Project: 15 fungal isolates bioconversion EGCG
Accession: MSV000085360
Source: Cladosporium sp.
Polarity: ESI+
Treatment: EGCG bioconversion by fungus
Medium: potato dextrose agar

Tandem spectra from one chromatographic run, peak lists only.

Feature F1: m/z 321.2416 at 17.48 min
91.0543;2 95.0863;3 109.0639;10 110.0668;2 121.1026;2 123.0805;31 124.0823;5 135.0796;7 137.0936;2 149.0924;2 179.1401;41 180.1436;7 265.1842;5 321.2434;100

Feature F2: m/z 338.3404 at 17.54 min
83.0839;10 93.0701;6 95.0829;5 97.1007;15 107.0829;6 135.1145;6 303.2981;12 321.3072;11 338.3380;100

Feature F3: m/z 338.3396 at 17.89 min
83.0844;11 121.1010;8 135.1085;6 149.1332;6 303.3098;10 321.3161;16 338.3376;100

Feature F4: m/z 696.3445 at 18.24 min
147.1142;9 239.0463;4 337.0224;13 338.0197;2 393.0870;11 525.1839;9 526.1794;2 581.2421;17 582.2452;6 637.3097;100 638.3092;34 639.3170;6 659.2817;2 696.3460;29

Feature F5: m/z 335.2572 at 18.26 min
107.0855;5 109.0649;4 123.0786;29 124.0833;5 135.0759;7 179.1407;20 303.2351;4 335.2570;100

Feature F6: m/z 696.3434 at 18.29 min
147.1189;8 239.0463;5 337.0226;12 393.0845;16 394.0866;4 525.1833;9 526.1813;4 581.2441;27 582.2492;9 637.3110;100 638.3063;36 639.3104;11 659.2870;3 696.3433;36

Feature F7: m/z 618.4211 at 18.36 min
247.2025;13 477.9926;13 618.4269;100

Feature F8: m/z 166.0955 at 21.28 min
83.0575;10 124.0847;100 125.0837;11 166.0944;53

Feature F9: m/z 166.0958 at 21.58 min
83.0587;5 124.0854;100 125.0853;13 164.0797;7 166.0950;61
